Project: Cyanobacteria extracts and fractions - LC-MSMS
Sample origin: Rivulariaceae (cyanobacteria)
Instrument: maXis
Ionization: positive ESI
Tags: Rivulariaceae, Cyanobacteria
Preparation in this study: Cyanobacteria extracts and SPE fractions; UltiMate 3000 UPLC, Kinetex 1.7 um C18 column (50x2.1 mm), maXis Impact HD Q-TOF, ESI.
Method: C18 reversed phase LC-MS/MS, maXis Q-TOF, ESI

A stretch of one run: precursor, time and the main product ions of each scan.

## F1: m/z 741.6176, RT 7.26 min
116.0411 ... 51
149.0205 ... 19
175.1222 ... 15
265.2350 ... 23
281.0369 ... 31
299.0468 ... 32
300.0489 ... 15
380.3079 ... 471
381.3102 ... 127
382.3134 ... 22
398.3267 ... 19
439.3826 ... 91
440.3885 ... 29
559.1226 ... 16
741.6172 ... 999

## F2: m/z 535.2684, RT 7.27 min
73.0100 ... 60
207.0129 ... 105
223.0449 ... 380
224.0447 ... 56
225.0248 ... 351
266.9850 ... 165
281.0367 ... 89
284.9967 ... 491
285.9952 ... 119
286.9926 ... 64
299.0474 ... 398
300.0466 ... 84
355.0592 ... 755
356.0600 ... 182
357.0576 ... 101
371.0930 ... 98
507.2724 ... 138
535.2687 ... 999

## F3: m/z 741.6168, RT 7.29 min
107.0543 ... 17
116.0409 ... 78
167.0306 ... 20
200.9343 ... 25
239.0783 ... 18
265.2376 ... 22
282.2682 ... 18
299.0519 ... 41
336.3142 ... 21
362.2952 ... 16
380.3086 ... 512
381.3105 ... 93
382.3164 ... 27
398.3212 ... 21
439.3847 ... 122
440.3941 ... 22
741.6169 ... 999

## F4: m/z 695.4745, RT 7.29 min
109.0714 ... 87
123.0518 ... 129
133.0751 ... 113
145.0777 ... 84
147.0914 ... 112
155.0815 ... 176
159.0935 ... 122
161.1099 ... 121
165.1041 ... 80
183.1160 ... 357
191.1218 ... 128
223.1506 ... 999
224.1550 ... 164
245.1722 ... 82
263.1867 ... 161
307.2137 ... 93
559.1302 ... 113
595.3962 ... 83

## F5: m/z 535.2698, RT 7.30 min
73.0095 ... 86
167.0333 ... 45
207.0139 ... 46
223.0460 ... 249
224.0468 ... 72
225.0233 ... 229
226.0267 ... 53
266.9819 ... 63
281.0373 ... 71
282.2639 ... 46
284.9953 ... 381
285.9986 ... 107
299.0489 ... 219
355.0587 ... 503
356.0619 ... 163
371.0900 ... 58
507.2693 ... 83
535.2662 ... 999

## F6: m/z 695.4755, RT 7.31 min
95.0524 ... 83
97.0318 ... 120
109.0701 ... 89
123.0528 ... 144
133.0754 ... 128
135.0900 ... 143
145.0748 ... 81
151.0863 ... 99
155.0833 ... 156
159.0917 ... 99
183.1163 ... 301
187.0915 ... 123
215.0861 ... 80
223.1508 ... 999
224.1552 ... 140
225.1656 ... 97
245.1730 ... 99
263.1851 ... 171

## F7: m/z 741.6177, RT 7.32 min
116.0414 ... 56
117.0461 ... 14
149.0207 ... 16
265.2407 ... 33
281.0378 ... 15
299.0496 ... 54
336.3113 ... 14
337.3192 ... 17
359.0190 ... 31
362.2995 ... 12
380.3081 ... 403
381.3096 ... 95
398.3215 ... 15
439.3843 ... 85
440.3831 ... 28
741.6177 ... 999

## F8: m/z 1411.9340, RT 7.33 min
704.5076 ... 34
1411.9408 ... 999

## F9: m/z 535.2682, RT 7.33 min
223.0460 ... 195
224.0468 ... 61
225.0255 ... 120
266.9842 ... 114
281.0343 ... 80
284.9960 ... 341
299.0499 ... 244
300.0524 ... 75
301.0443 ... 33
355.0593 ... 348
356.0607 ... 100
371.0923 ... 88
447.2142 ... 57
506.2274 ... 58
507.2743 ... 78
508.2707 ... 38
533.2484 ... 46
535.2679 ... 999

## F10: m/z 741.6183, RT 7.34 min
116.0413 ... 74
149.0201 ... 32
265.2373 ... 37
299.0477 ... 24
301.0463 ... 15
336.3186 ... 20
359.0159 ... 19
380.3078 ... 502
381.2994 ... 137
382.2990 ... 37
439.3857 ... 76
440.3827 ... 31
741.6178 ... 999

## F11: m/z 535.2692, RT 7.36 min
149.0177 ... 78
223.0461 ... 196
225.0297 ... 124
262.9076 ... 44
266.9854 ... 87
281.0384 ... 47
282.2709 ... 65
284.9982 ... 277
285.9924 ... 47
299.0482 ... 233
355.0595 ... 339
356.0665 ... 61
371.0891 ... 63
435.2379 ... 46
447.2241 ... 44
507.2766 ... 98
533.2537 ... 44
535.2675 ... 999

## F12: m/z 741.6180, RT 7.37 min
116.0407 ... 63
265.2358 ... 26
281.0341 ... 14
282.2658 ... 17
299.0520 ... 35
335.3034 ... 16
336.3155 ... 41
359.0165 ... 18
380.3077 ... 455
381.3100 ... 85
382.3173 ... 21
398.3208 ... 19
439.3839 ... 105
440.3865 ... 28
741.6163 ... 999

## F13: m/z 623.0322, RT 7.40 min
125.9634 ... 41
269.9224 ... 46
289.9294 ... 81
331.9444 ... 108
351.9517 ... 83
353.9462 ... 50
373.9568 ... 45
393.9634 ... 211
413.9693 ... 121
415.9648 ... 132
455.9835 ... 173
475.9897 ... 178
477.9850 ... 356
540.0045 ... 846
541.0059 ... 103
558.0159 ... 307
559.0193 ... 40
623.0318 ... 999

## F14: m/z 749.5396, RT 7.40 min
95.0527 ... 52
101.0261 ... 41
135.0885 ... 47
158.9446 ... 61
216.9117 ... 53
226.9369 ... 40
264.9112 ... 48
299.0461 ... 71
313.2549 ... 61
315.1794 ... 61
331.2702 ... 39
415.0289 ... 46
577.5161 ... 412
578.5192 ... 315
579.5332 ... 71
749.5408 ... 999

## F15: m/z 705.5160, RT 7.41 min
184.0544 ... 129
223.0460 ... 38
226.9332 ... 22
227.9406 ... 16
299.0487 ... 45
355.0606 ... 43
356.0650 ... 16
357.0589 ... 28
359.0225 ... 21
429.0867 ... 35
705.5155 ... 999

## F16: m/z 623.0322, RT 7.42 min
287.9336 ... 48
289.9311 ... 60
331.9431 ... 101
351.9504 ... 71
353.9458 ... 51
393.9636 ... 227
395.9597 ... 42
413.9711 ... 144
415.9656 ... 102
455.9818 ... 159
457.9803 ... 50
475.9889 ... 201
477.9852 ... 338
540.0041 ... 836
541.0067 ... 85
558.0140 ... 273
620.0977 ... 50
623.0323 ... 999

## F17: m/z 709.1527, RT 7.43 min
184.8695 ... 27
200.9311 ... 35
225.0262 ... 15
355.0693 ... 15
433.2773 ... 28
573.1478 ... 27
685.4196 ... 22
705.5134 ... 190
706.5166 ... 154
707.1681 ... 129
707.5234 ... 44
709.1516 ... 999

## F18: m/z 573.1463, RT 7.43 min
184.8690 ... 12
242.8303 ... 10
315.1544 ... 12
387.1017 ... 10
570.4996 ... 11
573.1454 ... 999

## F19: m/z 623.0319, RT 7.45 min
269.9236 ... 42
287.9361 ... 53
289.9288 ... 74
329.9470 ... 43
331.9419 ... 134
351.9508 ... 101
353.9474 ... 61
393.9629 ... 240
413.9712 ... 158
415.9658 ... 133
455.9846 ... 166
457.9792 ... 56
475.9897 ... 230
477.9856 ... 366
540.0037 ... 927
541.0052 ... 102
558.0132 ... 334
623.0317 ... 999

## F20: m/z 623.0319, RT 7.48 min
289.9320 ... 58
290.9133 ... 41
291.9252 ... 37
331.9446 ... 91
351.9500 ... 69
373.9557 ... 36
393.9629 ... 166
395.9603 ... 39
413.9690 ... 121
415.9672 ... 127
455.9821 ... 144
457.9794 ... 47
475.9896 ... 166
477.9855 ... 347
540.0034 ... 803
541.0051 ... 81
558.0148 ... 259
623.0316 ... 999

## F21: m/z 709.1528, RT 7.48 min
200.9309 ... 29
226.9315 ... 25
242.8278 ... 29
304.8991 ... 27
355.0637 ... 23
396.8091 ... 22
433.2610 ... 41
706.5325 ... 26
707.1691 ... 187
709.1493 ... 999

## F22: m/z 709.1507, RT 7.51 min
181.9350 ... 50
184.8671 ... 71
200.9318 ... 77
433.2681 ... 87
629.5726 ... 48
707.1666 ... 550
709.1486 ... 999

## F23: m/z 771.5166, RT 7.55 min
184.8663 ... 39
194.9833 ... 999
195.9881 ... 68
206.9218 ... 50
265.2367 ... 39
313.2583 ... 38
577.5221 ... 151
578.5306 ... 81
599.4996 ... 129
604.5447 ... 38
742.9741 ... 42
767.6415 ... 37
768.4653 ... 37
769.1199 ... 368
769.5123 ... 66
771.5173 ... 201

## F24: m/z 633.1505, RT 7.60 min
90.9415 ... 44
184.8647 ... 53
294.8522 ... 63
346.7762 ... 47
437.1774 ... 54
631.1354 ... 41
631.4808 ... 49
633.1491 ... 999

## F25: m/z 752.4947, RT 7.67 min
95.0507 ... 95
109.0729 ... 60
111.0875 ... 44
149.1075 ... 68
184.0512 ... 90
239.2205 ... 61
265.2407 ... 58
313.2626 ... 65
577.5199 ... 999
578.5217 ... 501
579.5322 ... 142
714.3160 ... 45
749.5322 ... 60
750.4831 ... 45
752.4924 ... 841

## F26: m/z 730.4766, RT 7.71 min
80.9132 ... 70
135.0766 ... 52
184.0562 ... 128
223.0449 ... 104
281.0357 ... 99
299.0484 ... 188
300.0471 ... 109
320.8475 ... 92
355.0573 ... 82
417.0089 ... 57
418.9811 ... 59
420.9817 ... 53
474.9930 ... 52
491.0360 ... 60
660.4665 ... 50
719.5118 ... 50
727.5486 ... 84
730.4790 ... 999

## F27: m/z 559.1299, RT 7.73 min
184.8665 ... 91
224.0456 ... 37
242.8307 ... 61
244.8322 ... 44
284.8116 ... 48
337.1627 ... 48
346.7758 ... 44
557.5501 ... 37
559.1279 ... 999

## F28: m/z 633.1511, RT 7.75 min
184.8645 ... 6
223.0469 ... 9
225.0401 ... 7
281.0397 ... 7
284.8060 ... 6
284.9922 ... 8
285.9963 ... 8
341.0134 ... 7
355.0612 ... 7
356.0578 ... 6
357.0569 ... 22
358.0561 ... 10
361.0168 ... 6
373.0939 ... 9
431.0765 ... 7
631.1431 ... 6
633.1495 ... 999

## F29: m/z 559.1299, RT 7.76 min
184.8664 ... 145
185.8675 ... 50
259.8459 ... 49
301.0516 ... 55
559.1293 ... 999

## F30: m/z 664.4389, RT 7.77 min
89.0270 ... 34
158.9403 ... 17
166.0660 ... 33
177.0884 ... 21
184.8687 ... 26
254.2307 ... 18
278.2751 ... 17
283.2499 ... 31
361.0064 ... 17
622.0293 ... 78
627.0318 ... 18
628.0436 ... 18
661.4650 ... 32
661.6094 ... 18
662.4730 ... 39
664.4373 ... 999

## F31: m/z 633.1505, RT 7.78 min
223.0462 ... 26
224.0461 ... 15
225.0418 ... 19
266.9837 ... 7
281.0371 ... 8
284.9959 ... 17
285.9977 ... 8
286.9938 ... 18
299.0502 ... 21
300.0500 ... 13
301.0466 ... 21
355.0611 ... 34
356.0615 ... 29
357.0588 ... 58
358.0591 ... 16
361.0184 ... 12
373.0896 ... 15
633.1501 ... 999

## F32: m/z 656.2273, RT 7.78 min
149.0202 ... 97
167.0309 ... 122
210.9998 ... 107
223.0469 ... 385
225.0252 ... 197
284.9954 ... 209
299.0514 ... 254
300.0505 ... 90
355.0599 ... 999
356.0619 ... 354
357.0601 ... 215
359.0209 ... 206
371.0938 ... 245
372.0942 ... 165
429.0824 ... 182
467.0991 ... 152
534.9689 ... 172
541.1198 ... 123

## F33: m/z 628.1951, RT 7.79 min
223.0456 ... 453
224.0467 ... 97
225.0258 ... 204
266.9843 ... 128
281.0375 ... 133
284.9960 ... 331
285.9964 ... 82
299.0493 ... 400
300.0494 ... 110
341.0075 ... 79
355.0603 ... 999
356.0611 ... 332
357.0583 ... 186
359.0192 ... 208
360.0197 ... 69
371.0921 ... 197
372.0929 ... 70
429.0819 ... 87

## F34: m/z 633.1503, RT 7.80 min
223.0455 ... 29
224.0464 ... 12
225.0395 ... 20
281.0370 ... 9
283.0355 ... 9
284.9967 ... 19
285.9974 ... 11
286.9946 ... 19
299.0502 ... 19
300.0497 ... 13
301.0474 ... 22
355.0611 ... 34
356.0615 ... 27
357.0586 ... 59
358.0591 ... 16
361.0171 ... 14
373.0904 ... 11
633.1503 ... 999

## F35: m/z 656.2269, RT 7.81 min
167.0313 ... 95
210.9997 ... 89
223.0452 ... 334
225.0247 ... 96
239.0782 ... 100
266.9866 ... 107
284.9968 ... 216
299.0497 ... 250
355.0608 ... 999
356.0611 ... 384
357.0583 ... 253
359.0195 ... 172
371.0920 ... 281
372.0921 ... 93
373.0789 ... 87
429.0854 ... 109
467.0983 ... 104
541.1210 ... 108

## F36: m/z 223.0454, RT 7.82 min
73.0107 ... 47
132.9863 ... 34
150.9995 ... 54
169.0122 ... 69
189.0012 ... 33
190.9802 ... 720
191.9808 ... 99
192.9775 ... 61
196.9553 ... 54
207.0128 ... 836
208.0137 ... 110
208.9926 ... 999
209.9929 ... 122
210.9897 ... 82
214.9675 ... 31

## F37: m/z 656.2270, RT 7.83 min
167.0325 ... 118
211.0009 ... 102
223.0455 ... 314
224.0464 ... 90
225.0258 ... 116
239.0772 ... 76
266.9866 ... 108
284.9960 ... 227
285.9968 ... 144
299.0476 ... 135
355.0602 ... 999
356.0607 ... 306
357.0595 ... 132
359.0224 ... 172
371.0910 ... 292
429.0780 ... 85
467.0964 ... 169
468.0987 ... 78

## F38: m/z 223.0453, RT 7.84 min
73.0105 ... 47
132.9858 ... 35
150.9992 ... 83
164.9627 ... 30
169.0108 ... 87
189.0008 ... 37
190.9802 ... 755
191.9802 ... 110
192.9771 ... 63
194.9762 ... 35
196.9539 ... 45
207.0130 ... 789
208.0138 ... 99
208.9927 ... 999
209.9924 ... 115
210.9888 ... 108
214.9678 ... 36

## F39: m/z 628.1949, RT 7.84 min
149.0195 ... 76
223.0457 ... 509
224.0468 ... 104
225.0254 ... 262
266.9838 ... 138
281.0368 ... 157
284.9963 ... 412
285.9960 ... 90
299.0491 ... 474
300.0497 ... 128
341.0072 ... 81
355.0603 ... 999
356.0614 ... 347
357.0570 ... 189
359.0195 ... 225
360.0190 ... 83
371.0916 ... 155
429.0814 ... 76

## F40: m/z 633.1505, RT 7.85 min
223.0464 ... 16
224.0466 ... 9
225.0426 ... 12
227.0235 ... 8
283.0349 ... 6
284.9950 ... 10
285.9990 ... 7
286.9951 ... 9
299.0499 ... 14
300.0498 ... 7
301.0480 ... 13
355.0591 ... 18
356.0605 ... 20
357.0580 ... 35
358.0602 ... 11
361.0156 ... 8
373.0857 ... 6
633.1498 ... 999

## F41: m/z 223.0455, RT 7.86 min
73.0111 ... 36
137.9402 ... 31
151.0003 ... 40
164.9630 ... 46
169.0126 ... 47
189.0000 ... 37
190.9807 ... 584
191.9807 ... 110
192.9784 ... 31
196.9550 ... 65
207.0132 ... 788
208.0123 ... 59
208.9924 ... 999
209.9926 ... 117
210.9898 ... 108

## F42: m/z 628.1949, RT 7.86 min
223.0454 ... 441
224.0460 ... 93
225.0252 ... 203
266.9844 ... 132
281.0370 ... 134
284.9961 ... 350
285.9978 ... 100
297.0692 ... 72
299.0493 ... 460
300.0504 ... 100
341.0098 ... 70
355.0602 ... 999
356.0602 ... 335
357.0598 ... 149
359.0199 ... 183
360.0200 ... 71
371.0925 ... 199
429.0807 ... 84

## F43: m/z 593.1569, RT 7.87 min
73.0105 ... 137
149.0189 ... 197
167.0321 ... 170
221.0662 ... 217
239.0783 ... 384
240.0811 ... 79
266.9834 ... 262
267.9843 ... 79
281.0392 ... 180
284.9966 ... 737
285.9966 ... 145
299.0497 ... 342
300.0518 ... 151
344.9674 ... 93
355.0598 ... 999
356.0584 ... 377
357.0568 ... 239
418.9896 ... 171

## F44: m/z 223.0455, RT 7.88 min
73.0113 ... 56
132.9886 ... 33
149.0220 ... 31
150.9991 ... 42
169.0128 ... 49
189.0005 ... 54
190.9798 ... 910
191.9800 ... 114
192.9792 ... 45
196.9538 ... 62
207.0129 ... 911
208.0137 ... 122
208.9926 ... 999
209.9910 ... 180
210.9889 ... 96
214.9667 ... 30

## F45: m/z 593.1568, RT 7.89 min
147.0401 ... 92
149.0208 ... 176
167.0338 ... 223
221.0660 ... 246
239.0769 ... 315
240.0800 ... 130
266.9837 ... 367
281.0390 ... 173
284.9969 ... 680
285.9948 ... 183
299.0491 ... 481
300.0501 ... 148
303.0083 ... 104
355.0609 ... 999
356.0618 ... 364
357.0576 ... 177
400.9750 ... 158
418.9878 ... 156

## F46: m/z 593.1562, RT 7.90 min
73.0098 ... 181
149.0204 ... 217
167.0340 ... 207
221.0652 ... 222
239.0773 ... 341
266.9842 ... 245
281.0412 ... 159
284.9951 ... 743
285.9974 ... 210
299.0472 ... 420
300.0467 ... 289
303.0112 ... 170
344.9643 ... 152
355.0613 ... 999
356.0608 ... 427
357.0594 ... 235
400.9754 ... 146
418.9897 ... 179

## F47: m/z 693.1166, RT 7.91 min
184.8670 ... 25
194.9855 ... 22
280.2486 ... 59
309.2839 ... 26
324.7915 ... 20
352.7957 ... 20
545.6652 ... 17
633.1494 ... 243
634.1485 ... 81
635.1525 ... 82
636.1572 ... 52
689.4975 ... 22
690.5292 ... 36
691.4634 ... 31
693.1161 ... 999

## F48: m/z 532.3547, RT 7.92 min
89.0280 ... 36
158.9414 ... 30
184.8654 ... 41
223.0436 ... 22
225.0279 ... 24
226.9311 ... 31
242.8354 ... 28
326.8953 ... 28
346.7758 ... 35
352.8143 ... 24
355.0603 ... 43
435.2466 ... 25
480.2996 ... 22
532.3564 ... 999

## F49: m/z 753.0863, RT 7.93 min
121.0736 ... 25
142.9143 ... 22
184.0482 ... 22
184.8672 ... 48
239.2189 ... 23
299.0474 ... 43
313.2555 ... 48
339.2807 ... 36
394.3250 ... 34
536.9642 ... 27
577.5202 ... 224
578.5222 ... 176
634.1477 ... 31
635.1481 ... 46
693.1140 ... 29
695.1116 ... 22
749.5880 ... 23
753.0849 ... 999

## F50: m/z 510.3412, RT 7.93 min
133.0594 ... 29
184.8697 ... 28
256.2531 ... 25
260.8702 ... 20
272.9740 ... 19
301.8408 ... 17
508.5815 ... 48
510.3416 ... 999

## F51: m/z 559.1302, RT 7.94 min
118.9418 ... 36
140.0440 ... 35
184.8659 ... 130
200.9352 ... 39
284.8050 ... 90
299.0463 ... 45
557.4084 ... 35
557.4395 ... 40
559.1301 ... 999

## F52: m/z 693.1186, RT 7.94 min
184.8694 ... 82
280.2491 ... 117
297.2891 ... 40
633.1489 ... 213
634.1525 ... 191
635.1565 ... 69
636.1495 ... 53
689.5178 ... 41
690.5086 ... 92
693.1190 ... 999

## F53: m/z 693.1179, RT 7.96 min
149.0202 ... 24
158.9374 ... 27
184.8657 ... 35
194.9855 ... 15
280.2492 ... 18
282.2746 ... 22
282.8755 ... 14
346.7780 ... 17
352.7924 ... 14
536.5096 ... 16
633.1618 ... 47
634.1495 ... 73
635.1556 ... 38
689.5092 ... 31
690.5223 ... 20
691.4459 ... 25
693.1183 ... 999

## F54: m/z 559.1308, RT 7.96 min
162.8825 ... 42
184.8670 ... 169
242.8259 ... 45
284.7975 ... 49
286.9974 ... 43
345.0102 ... 41
346.7759 ... 64
557.4348 ... 157
559.1271 ... 999

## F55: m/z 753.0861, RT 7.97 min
121.0723 ... 60
135.0948 ... 33
163.1246 ... 45
184.0509 ... 65
226.9360 ... 63
265.2354 ... 74
313.2616 ... 99
328.2518 ... 37
352.8081 ... 52
577.5180 ... 245
578.5211 ... 252
633.1522 ... 66
693.1110 ... 89
694.1173 ... 77
695.1303 ... 53
749.5226 ... 48
750.5692 ... 37
753.0837 ... 999

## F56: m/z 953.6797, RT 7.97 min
285.8092 ... 28
633.1471 ... 34
661.0890 ... 31
694.1301 ... 26
784.1744 ... 43
953.6813 ... 999

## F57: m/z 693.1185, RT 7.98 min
128.9246 ... 27
149.0205 ... 27
163.9884 ... 26
184.0508 ... 29
184.8687 ... 85
226.9353 ... 71
280.2503 ... 101
346.7820 ... 41
347.7848 ... 43
352.7944 ... 40
505.6666 ... 27
633.1553 ... 118
634.1479 ... 39
635.1579 ... 48
689.5100 ... 36
690.5351 ... 47
691.5167 ... 36
693.1192 ... 999

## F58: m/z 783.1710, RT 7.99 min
142.9129 ... 11
158.9398 ... 16
184.0519 ... 36
184.8673 ... 14
281.0342 ... 12
284.8024 ... 23
284.9999 ... 12
299.0534 ... 15
342.7625 ... 11
355.0660 ... 23
356.0490 ... 19
357.0598 ... 14
431.0944 ... 26
446.7120 ... 12
696.1107 ... 11
779.6623 ... 11
781.1874 ... 59
783.1716 ... 999

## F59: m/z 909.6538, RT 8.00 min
147.0385 ... 18
221.0631 ... 21
239.0773 ... 41
336.9160 ... 18
341.0114 ... 34
355.0584 ... 51
359.0221 ... 42
430.0921 ... 19
446.7147 ... 22
633.1541 ... 22
634.1594 ... 32
830.7568 ... 22
840.5034 ... 19
907.0889 ... 35
907.5524 ... 18
907.6868 ... 18
908.0735 ... 32
909.6578 ... 999

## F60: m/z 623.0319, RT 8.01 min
287.9341 ... 40
289.9302 ... 48
331.9441 ... 101
351.9501 ... 65
353.9455 ... 39
373.9552 ... 46
393.9632 ... 187
395.9592 ... 37
413.9709 ... 127
415.9655 ... 142
455.9823 ... 169
457.9786 ... 67
475.9884 ... 188
477.9848 ... 337
540.0040 ... 896
541.0063 ... 99
558.0146 ... 316
623.0322 ... 999
